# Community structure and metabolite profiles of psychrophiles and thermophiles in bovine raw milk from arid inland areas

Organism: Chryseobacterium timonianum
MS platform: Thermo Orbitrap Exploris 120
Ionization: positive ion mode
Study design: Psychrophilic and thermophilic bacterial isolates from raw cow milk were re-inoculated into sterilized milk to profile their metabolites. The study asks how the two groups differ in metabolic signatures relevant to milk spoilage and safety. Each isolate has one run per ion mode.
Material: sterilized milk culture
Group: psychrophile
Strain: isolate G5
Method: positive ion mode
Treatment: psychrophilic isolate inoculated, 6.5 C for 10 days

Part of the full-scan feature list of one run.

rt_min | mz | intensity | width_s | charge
6.78 | 518.7802 | 2.8e5 | 4 | -
6.78 | 685.6540 | 2.6e5 | 4 | -
6.78 | 301.1417 | 2.5e5 | 4 | -
6.78 | 269.2480 | 2.4e5 | 6 | -
6.78 | 207.5712 | 2.0e5 | 2 | -
6.78 | 243.1747 | 1.6e5 | 2 | -
6.78 | 336.0536 | 1.6e5 | 2 | -
6.78 | 121.0286 | 1.6e5 | 3 | -
6.78 | 369.3521 | 1.5e5 | 3 | -
6.78 | 824.6543 | 1.4e5 | 6 | -
6.78 | 110.5185 | 1.4e5 | 3 | -
6.78 | 498.2669 | 3.6e5 | 2 | 2
6.78 | 700.6462 | 3.0e5 | 20 | -
6.78 | 274.0530 | 2.8e5 | 3 | -
6.78 | 320.2568 | 2.7e5 | 3 | -
6.78 | 702.5076 | 2.2e5 | 4 | -
6.78 | 848.2104 | 2.2e5 | 3 | -
6.78 | 613.4021 | 2.0e5 | 4 | 2
6.78 | 729.5711 | 2.0e5 | 4 | -
6.78 | 814.6378 | 1.9e5 | 14 | -
6.78 | 745.5593 | 1.5e5 | 6 | -
6.78 | 863.2242 | 1.5e5 | 4 | -
6.78 | 399.3084 | 1.3e5 | 4 | -
6.78 | 683.6392 | 1.3e5 | 2 | -
6.78 | 272.2495 | 1.2e5 | 2 | -
6.78 | 637.8456 | 1.1e5 | 2 | -
6.79 | 465.3125 | 3.4e5 | 3 | 2
6.79 | 715.5118 | 2.4e5 | 13 | -
6.79 | 790.6282 | 1.9e5 | 18 | -
6.79 | 341.3055 | 1.6e5 | 4 | -
6.79 | 310.2992 | 1.4e5 | 1 | -
6.79 | 884.7355 | 1.4e5 | 9 | -
6.79 | 122.9642 | 1.2e5 | 3 | -
6.79 | 141.9835 | 1.0e5 | 3 | -
6.79 | 248.1481 | 3.3e5 | 7 | -
6.79 | 163.5150 | 1.8e5 | 2 | -
6.79 | 862.2316 | 1.8e5 | 2 | -
6.79 | 539.1451 | 1.7e5 | 7 | -
6.79 | 129.0660 | 1.6e5 | 3 | -
6.79 | 385.3335 | 1.4e5 | 2 | -
6.79 | 684.2429 | 1.4e5 | 2 | -
6.80 | 609.3410 | 2.7e5 | 2 | -
6.80 | 475.3278 | 2.4e5 | 9 | -
6.80 | 396.3712 | 1.8e5 | 10 | -
6.80 | 742.1972 | 1.7e5 | 13 | -
6.80 | 558.4385 | 1.4e5 | 3 | -
6.80 | 963.5905 | 1.3e5 | 7 | -
6.80 | 844.0125 | 2.9e5 | 3 | -
6.80 | 219.1748 | 2.7e5 | 3 | -
6.80 | 654.6048 | 2.0e5 | 9 | -
6.80 | 729.4133 | 1.7e5 | 7 | -
6.80 | 183.9889 | 1.4e5 | 3 | -
6.80 | 286.2747 | 1.3e5 | 3 | -
6.80 | 487.3613 | 1.3e5 | 8 | -
6.81 | 340.3944 | 2.6e5 | 8 | -
6.81 | 701.6502 | 1.7e5 | 13 | -
6.81 | 297.0833 | 1.5e5 | 3 | -
6.81 | 847.0169 | 1.9e5 | 2 | -
6.81 | 768.5558 | 1.7e5 | 5 | -
6.81 | 434.3069 | 1.6e5 | 3 | -
6.81 | 413.3787 | 1.5e5 | 4 | -
6.82 | 131.9744 | 2.3e5 | 19 | -
6.82 | 545.8411 | 1.9e5 | 6 | -
6.82 | 544.5461 | 1.3e5 | 2 | -
6.82 | 339.2091 | 2.1e5 | 2 | -
6.82 | 277.2169 | 1.2e5 | 2 | -
6.82 | 468.3901 | 1.1e5 | 2 | -
6.83 | 816.7030 | 2.6e5 | 15 | -
6.83 | 888.4808 | 2.6e5 | 4 | -
6.83 | 537.5361 | 2.1e5 | 29 | -
6.83 | 381.2790 | 1.6e5 | 6 | -
6.83 | 732.5544 | 1.5e5 | 3 | -
6.83 | 740.5220 | 1.4e5 | 4 | -
6.83 | 800.6175 | 3.0e5 | 23 | -
6.83 | 787.6056 | 2.9e5 | 56 | -
6.83 | 341.3615 | 2.7e5 | 9 | -
6.83 | 847.2187 | 1.5e5 | 1 | -
6.83 | 600.4702 | 1.4e5 | 3 | -
6.83 | 708.4708 | 1.3e5 | 7 | -
6.83 | 520.1404 | 1.3e5 | 3 | -
6.83 | 788.6691 | 1.2e5 | 5 | -
6.83 | 380.3392 | 1.2e5 | 2 | -
6.83 | 614.1608 | 3.5e5 | 8 | -
6.83 | 928.7165 | 2.5e5 | 16 | -
6.83 | 720.4658 | 2.4e5 | 22 | -
6.83 | 781.5635 | 2.3e5 | 3 | -
6.83 | 382.4416 | 2.2e5 | 4 | -
6.83 | 138.9955 | 1.9e5 | 20 | -
6.83 | 971.4579 | 1.9e5 | 5 | -
6.83 | 421.7337 | 1.9e5 | 2 | -
6.83 | 540.4480 | 1.8e5 | 18 | -
6.83 | 844.4076 | 1.6e5 | 3 | -
6.83 | 584.4744 | 1.5e5 | 4 | -
6.83 | 272.2688 | 1.3e5 | 2 | -
6.83 | 457.3508 | 1.2e5 | 3 | -
6.83 | 637.9721 | 1.1e5 | 2 | -
6.83 | 137.1076 | 9.4e4 | 2 | -
6.84 | 235.1698 | 3.7e5 | 3 | -
6.84 | 852.0121 | 2.9e5 | 3 | -
6.84 | 354.4102 | 2.6e5 | 7 | -
6.84 | 343.1492 | 2.3e5 | 3 | -
6.84 | 846.8184 | 2.0e5 | 2 | -
6.84 | 901.5471 | 1.8e5 | 8 | -
6.84 | 385.3336 | 1.8e5 | 2 | -
6.84 | 110.5185 | 1.7e5 | 5 | -
6.84 | 207.0179 | 1.7e5 | 15 | -
6.84 | 844.2115 | 1.5e5 | 2 | -
6.84 | 273.1854 | 1.5e5 | 3 | -
6.84 | 628.5003 | 1.2e5 | 15 | -
6.84 | 738.6248 | 1.1e5 | 2 | -
6.84 | 226.9518 | 1.1e5 | 3 | -
6.84 | 384.7173 | 3.3e5 | 22 | -
6.84 | 538.1653 | 2.8e5 | 13 | 1
6.84 | 321.1671 | 2.0e5 | 4 | -
6.84 | 639.9481 | 1.7e5 | 5 | -
6.84 | 892.5838 | 1.6e5 | 6 | -
6.84 | 552.4337 | 1.1e5 | 2 | -
6.85 | 580.5386 | 2.5e5 | 24 | -
6.85 | 326.1973 | 1.8e5 | 2 | -
6.85 | 647.4605 | 1.8e5 | 10 | -
6.85 | 407.3469 | 1.7e5 | 2 | -
6.85 | 489.3144 | 1.5e5 | 7 | -
6.85 | 729.4130 | 1.5e5 | 4 | -
6.85 | 847.4199 | 1.3e5 | 3 | -
6.85 | 429.3195 | 1.2e5 | 1 | -
6.86 | 278.2484 | 2.5e5 | 5 | -
6.86 | 343.2117 | 1.9e5 | 1 | -
6.86 | 112.9669 | 1.3e5 | 3 | -
6.87 | 131.5337 | 3.2e5 | 21 | -
6.87 | 399.2671 | 2.9e5 | 5 | -
6.87 | 859.6190 | 2.0e5 | 3 | -
6.87 | 848.4106 | 1.7e5 | 2 | -
6.87 | 137.9877 | 1.7e5 | 5 | -
6.87 | 265.2531 | 1.6e5 | 5 | -
6.87 | 905.5723 | 1.4e5 | 7 | -
6.87 | 784.5853 | 1.3e5 | 4 | -
6.87 | 355.2275 | 2.6e5 | 3 | -
6.87 | 617.1200 | 2.2e5 | 11 | -
6.87 | 782.7543 | 2.1e5 | 1 | -
6.87 | 637.4699 | 1.9e5 | 2 | -
6.87 | 399.4205 | 1.9e5 | 8 | -
6.87 | 375.1213 | 1.7e5 | 2 | -
6.87 | 411.3632 | 1.4e5 | 4 | -
6.87 | 231.1245 | 1.3e5 | 3 | -
6.87 | 144.9787 | 1.3e5 | 3 | -
6.88 | 421.2491 | 2.0e5 | 5 | -
6.88 | 728.4037 | 1.9e5 | 5 | -
6.88 | 365.2115 | 1.8e5 | 8 | -
6.88 | 111.9685 | 1.7e5 | 15 | -
6.88 | 326.3426 | 1.7e5 | 2 | -
6.88 | 972.9491 | 1.6e5 | 2 | -
6.88 | 213.1140 | 1.5e5 | 16 | -
6.88 | 618.1195 | 1.5e5 | 3 | -
6.88 | 600.4689 | 1.4e5 | 1 | -
6.88 | 349.2744 | 3.5e5 | 5 | -
6.88 | 204.6194 | 2.9e5 | 8 | -
6.88 | 840.0091 | 1.9e5 | 2 | -
6.88 | 835.8126 | 1.6e5 | 3 | -
6.88 | 445.3685 | 1.5e5 | 11 | -
6.88 | 376.2043 | 1.3e5 | 2 | -
6.89 | 713.5188 | 3.1e5 | 5 | -
6.89 | 863.8149 | 2.2e5 | 4 | -
6.89 | 781.3649 | 1.6e5 | 3 | -
6.89 | 181.9886 | 1.5e5 | 6 | -
6.89 | 116.0708 | 1.4e5 | 6 | -
6.89 | 732.5533 | 1.3e5 | 1 | -
6.89 | 118.5278 | 3.5e5 | 20 | -
6.89 | 113.0169 | 2.2e5 | 9 | -
6.89 | 888.6642 | 2.1e5 | 2 | -
6.89 | 595.1372 | 1.7e5 | 7 | -
6.89 | 640.4493 | 1.5e5 | 5 | -
6.89 | 743.1956 | 1.3e5 | 5 | -
6.90 | 367.2465 | 3.5e5 | 2 | -
6.90 | 662.5022 | 2.1e5 | 19 | -
6.90 | 853.4004 | 1.8e5 | 2 | -
6.90 | 426.4680 | 3.2e5 | 5 | -
6.90 | 561.1120 | 2.7e5 | 2 | -
6.90 | 385.7249 | 2.7e5 | 15 | -
6.90 | 651.1468 | 2.1e5 | 5 | -
6.90 | 297.0828 | 1.8e5 | 3 | -
6.90 | 313.2744 | 1.8e5 | 19 | -
6.90 | 364.7058 | 1.6e5 | 14 | -
6.90 | 934.5700 | 1.6e5 | 11 | -
6.90 | 843.8132 | 1.5e5 | 2 | -
6.91 | 367.3365 | 2.4e5 | 13 | -
6.91 | 848.6094 | 2.2e5 | 2 | -
6.91 | 153.0912 | 2.0e5 | 1 | -
6.91 | 600.5082 | 1.8e5 | 27 | -
6.91 | 853.2017 | 1.5e5 | 3 | -
6.91 | 124.0812 | 1.5e5 | 4 | -
6.91 | 438.3796 | 1.5e5 | 5 | -
6.91 | 496.4219 | 1.3e5 | 3 | -
6.91 | 129.0661 | 1.3e5 | 6 | -
6.91 | 522.1194 | 1.2e5 | 1 | -
6.91 | 714.2337 | 1.5e5 | 3 | -
6.91 | 396.3715 | 1.2e5 | 2 | -
6.92 | 492.2943 | 2.4e5 | 2 | -
6.92 | 935.5103 | 1.9e5 | 12 | -
6.92 | 279.2323 | 3.2e5 | 3 | -
6.92 | 363.1962 | 2.2e5 | 16 | -
6.92 | 299.0621 | 1.8e5 | 3 | -
6.92 | 853.5969 | 1.8e5 | 3 | -
6.92 | 334.3112 | 1.7e5 | 5 | -
6.92 | 385.2191 | 1.3e5 | 4 | -
6.92 | 110.5185 | 1.3e5 | 2 | -
6.93 | 766.5329 | 2.2e5 | 3 | -
6.93 | 817.3834 | 1.2e5 | 3 | -
6.93 | 122.0967 | 1.6e5 | 7 | -
6.93 | 123.0919 | 1.6e5 | 5 | -
6.93 | 181.9886 | 1.6e5 | 2 | -
6.94 | 152.9952 | 2.6e5 | 24 | -
6.94 | 141.9835 | 1.3e5 | 2 | -
6.94 | 722.5072 | 3.0e5 | 3 | -
6.94 | 847.8107 | 3.0e5 | 7 | -
6.94 | 111.5216 | 2.9e5 | 3 | -
6.94 | 778.1573 | 2.1e5 | 3 | -
6.94 | 542.5155 | 2.1e5 | 5 | -
6.95 | 286.2747 | 3.0e5 | 3 | -
6.95 | 887.4221 | 2.9e5 | 4 | -
6.95 | 764.5217 | 2.6e5 | 13 | -
6.95 | 862.2322 | 2.3e5 | 4 | -
6.95 | 787.5371 | 2.1e5 | 11 | -
6.95 | 901.5475 | 2.1e5 | 9 | -
6.95 | 368.2652 | 2.1e5 | 3 | -
6.95 | 912.5613 | 2.0e5 | 14 | -
6.95 | 597.3947 | 2.0e5 | 5 | -
6.95 | 713.2364 | 1.9e5 | 12 | -
6.95 | 406.3302 | 1.8e5 | 10 | -
6.95 | 145.9858 | 1.8e5 | 11 | -
6.95 | 862.6255 | 1.8e5 | 4 | -
6.95 | 728.4665 | 1.6e5 | 3 | -
6.95 | 257.2676 | 1.6e5 | 5 | -
6.95 | 199.1808 | 1.6e5 | 2 | -
6.95 | 410.4729 | 2.9e5 | 11 | -
6.95 | 972.6972 | 2.5e5 | 3 | -
6.95 | 683.4343 | 2.4e5 | 3 | -
6.95 | 843.8151 | 2.3e5 | 2 | -
6.95 | 594.6836 | 2.0e5 | 9 | -
6.95 | 359.2413 | 1.9e5 | 6 | -
6.95 | 607.5676 | 1.7e5 | 9 | -
6.95 | 413.3247 | 1.7e5 | 3 | -
6.95 | 687.5009 | 1.5e5 | 3 | -
6.95 | 316.2854 | 1.4e5 | 7 | -
6.95 | 263.2372 | 1.4e5 | 3 | -
6.95 | 574.4924 | 1.4e5 | 2 | -
6.95 | 862.4332 | 2.8e5 | 4 | -
6.95 | 843.6138 | 2.7e5 | 3 | -
6.95 | 482.4062 | 2.6e5 | 17 | -
6.95 | 554.5516 | 2.3e5 | 9 | -
6.95 | 534.4226 | 1.9e5 | 4 | -
6.95 | 381.2787 | 1.8e5 | 2 | -
6.96 | 615.4564 | 2.8e5 | 3 | -
6.96 | 104.1072 | 2.5e5 | 9 | -
6.96 | 282.9110 | 2.0e5 | 9 | -
6.96 | 340.3944 | 2.0e5 | 11 | -
6.96 | 617.9342 | 2.0e5 | 6 | -
6.96 | 598.3992 | 1.7e5 | 2 | -
6.96 | 595.9215 | 1.7e5 | 3 | -
6.96 | 730.5398 | 1.5e5 | 3 | -
6.96 | 628.5010 | 1.5e5 | 5 | -
6.96 | 424.3649 | 1.4e5 | 3 | -
6.96 | 610.2179 | 1.2e5 | 3 | -
6.96 | 468.3903 | 1.9e5 | 5 | -
6.96 | 552.4331 | 1.5e5 | 4 | -
6.96 | 165.9913 | 1.3e5 | 8 | -
6.97 | 781.9650 | 2.7e5 | 6 | -
6.97 | 749.6210 | 2.2e5 | 18 | -
6.97 | 608.2892 | 2.0e5 | 3 | -
6.97 | 556.1563 | 1.8e5 | 2 | -
6.97 | 593.4432 | 1.7e5 | 4 | -
6.97 | 683.6408 | 1.6e5 | 2 | -
6.97 | 498.4008 | 1.4e5 | 2 | -
6.97 | 136.0218 | 2.3e5 | 16 | -
6.97 | 670.6353 | 2.0e5 | 17 | -
6.97 | 381.3524 | 1.7e5 | 5 | -
6.97 | 186.9813 | 1.5e5 | 5 | -
6.97 | 139.9635 | 1.5e5 | 3 | -
6.98 | 688.4474 | 3.1e5 | 9 | -
6.98 | 639.4089 | 2.9e5 | 3 | -
6.98 | 797.0808 | 2.6e5 | 4 | -
6.98 | 850.0222 | 2.4e5 | 2 | -
6.98 | 863.4245 | 2.3e5 | 2 | -
6.98 | 484.4733 | 2.3e5 | 3 | -
6.98 | 536.4383 | 2.2e5 | 2 | -
6.98 | 971.2073 | 2.2e5 | 3 | -
6.98 | 180.9901 | 2.1e5 | 19 | -
6.98 | 780.7732 | 2.0e5 | 4 | -
6.98 | 215.1257 | 1.9e5 | 6 | -
6.98 | 690.1969 | 1.8e5 | 9 | -
6.98 | 892.5836 | 1.6e5 | 5 | -
6.98 | 473.3459 | 1.6e5 | 3 | -
6.98 | 638.2178 | 1.6e5 | 4 | -
6.98 | 101.0627 | 1.5e5 | 11 | -
6.99 | 781.5643 | 3.5e5 | 4 | -
6.99 | 545.3395 | 2.9e5 | 5 | 2
6.99 | 853.0025 | 2.8e5 | 5 | -
6.99 | 721.5108 | 2.6e5 | 13 | -
6.99 | 299.0622 | 2.3e5 | 3 | -
6.99 | 890.6934 | 2.1e5 | 13 | -
6.99 | 938.7833 | 2.0e5 | 7 | -
6.99 | 879.7464 | 2.0e5 | 14 | -
6.99 | 170.1180 | 1.9e5 | 3 | -
6.99 | 208.0698 | 1.9e5 | 1 | -
6.99 | 385.2933 | 1.6e5 | 2 | -
6.99 | 244.2639 | 1.5e5 | 3 | -
6.99 | 600.4694 | 1.4e5 | 5 | -
6.99 | 717.5268 | 3.4e5 | 1 | -
6.99 | 188.1285 | 2.8e5 | 2 | -
6.99 | 441.3942 | 2.8e5 | 6 | -
6.99 | 372.3269 | 2.3e5 | 4 | -
6.99 | 548.3630 | 2.2e5 | 2 | -
6.99 | 262.1807 | 2.2e5 | 8 | -
6.99 | 953.5413 | 2.2e5 | 19 | -
6.99 | 421.7332 | 2.0e5 | 4 | -
6.99 | 738.6224 | 1.9e5 | 2 | -
6.99 | 865.2095 | 1.9e5 | 2 | -
6.99 | 861.5879 | 1.8e5 | 2 | -
6.99 | 399.4202 | 1.6e5 | 2 | -
6.99 | 396.3713 | 1.2e5 | 2 | -
7.00 | 782.7553 | 3.5e5 | 5 | -
7.01 | 694.4514 | 2.4e5 | 23 | -
7.01 | 223.0641 | 2.3e5 | 24 | -
7.01 | 776.5665 | 2.2e5 | 8 | -
7.01 | 364.7057 | 2.0e5 | 3 | -
7.01 | 565.5675 | 1.6e5 | 12 | -
7.01 | 743.1958 | 1.4e5 | 3 | -
7.01 | 603.4604 | 2.5e5 | 10 | -
7.01 | 519.1393 | 2.1e5 | 5 | -
7.01 | 853.5969 | 2.1e5 | 2 | -
7.01 | 226.9519 | 1.5e5 | 4 | -
7.02 | 784.0592 | 2.0e5 | 3 | -
7.02 | 158.1542 | 1.8e5 | 4 | -
7.02 | 124.0809 | 1.2e5 | 3 | -
7.02 | 887.4216 | 3.5e5 | 3 | -
7.02 | 863.6215 | 3.2e5 | 2 | -
7.02 | 843.6128 | 3.1e5 | 4 | -
7.02 | 512.4165 | 2.5e5 | 7 | -
7.02 | 711.5229 | 2.5e5 | 11 | -
7.02 | 782.8207 | 2.3e5 | 4 | -
7.02 | 817.3817 | 2.1e5 | 2 | -
7.02 | 468.3900 | 2.0e5 | 2 | -
7.02 | 370.2958 | 1.9e5 | 2 | -
7.02 | 844.0151 | 1.9e5 | 2 | -
7.02 | 610.1531 | 1.8e5 | 4 | -
7.02 | 934.5700 | 1.8e5 | 4 | -
7.03 | 852.8079 | 3.6e5 | 5 | -
7.03 | 298.2746 | 1.9e5 | 3 | -
7.03 | 849.2018 | 1.9e5 | 4 | -
7.03 | 654.6059 | 1.8e5 | 10 | -
7.03 | 207.0178 | 1.7e5 | 6 | -
7.03 | 531.3879 | 1.6e5 | 5 | -
7.03 | 130.0500 | 1.3e5 | 3 | -
7.03 | 139.0029 | 2.8e5 | 3 | -
7.03 | 111.0078 | 1.8e5 | 2 | -
7.04 | 560.3040 | 3.1e5 | 2 | -
7.04 | 494.2062 | 2.0e5 | 3 | -
7.04 | 226.1806 | 2.0e5 | 9 | -
7.04 | 155.9940 | 1.9e5 | 20 | -
7.04 | 391.2851 | 1.8e5 | 2 | -
7.04 | 780.9725 | 1.7e5 | 2 | -
7.04 | 424.3646 | 1.6e5 | 3 | -
7.04 | 755.5873 | 2.9e5 | 15 | -
7.04 | 320.3034 | 2.7e5 | 4 | -
7.04 | 284.2849 | 2.1e5 | 3 | -
7.05 | 742.1978 | 2.2e5 | 32 | -
7.05 | 689.4955 | 2.2e5 | 3 | -
7.05 | 844.6044 | 2.2e5 | 3 | -
7.05 | 495.2047 | 2.1e5 | 13 | -
7.05 | 859.6151 | 1.7e5 | 3 | -
7.05 | 313.2745 | 1.5e5 | 5 | -
7.05 | 240.2328 | 1.5e5 | 2 | -
7.05 | 129.0661 | 1.3e5 | 4 | -
7.05 | 781.5631 | 3.5e5 | 3 | -
7.05 | 163.9909 | 3.4e5 | 32 | -
7.05 | 859.4184 | 2.3e5 | 3 | -
7.05 | 141.9836 | 1.6e5 | 2 | -
7.05 | 180.9901 | 1.6e5 | 4 | -
7.05 | 501.3770 | 2.2e5 | 4 | -
7.05 | 840.0075 | 2.0e5 | 3 | -
7.05 | 816.5894 | 1.9e5 | 3 | -
7.05 | 339.2897 | 1.8e5 | 3 | -
7.05 | 138.9955 | 1.3e5 | 3 | -
7.06 | 327.2514 | 2.3e5 | 5 | -
7.06 | 145.9857 | 2.1e5 | 5 | -
7.06 | 909.4977 | 2.8e5 | 3 | -
7.06 | 797.0803 | 2.1e5 | 1 | -
7.07 | 314.3333 | 3.4e5 | 7 | -
7.07 | 614.4483 | 2.9e5 | 4 | -
7.07 | 337.2017 | 2.9e5 | 1 | -
7.07 | 835.6105 | 1.9e5 | 3 | -
7.07 | 782.8187 | 1.9e5 | 1 | -
7.07 | 110.0227 | 1.7e5 | 3 | -
7.07 | 892.5853 | 1.7e5 | 5 | -
7.07 | 400.2757 | 1.4e5 | 3 | -
7.07 | 600.4693 | 2.5e5 | 4 | -
7.07 | 972.4468 | 2.5e5 | 7 | -
7.07 | 573.9079 | 2.4e5 | 4 | -
7.07 | 290.6222 | 2.2e5 | 2 | -
7.07 | 137.9877 | 1.5e5 | 5 | -
7.08 | 394.3173 | 3.6e5 | 6 | -
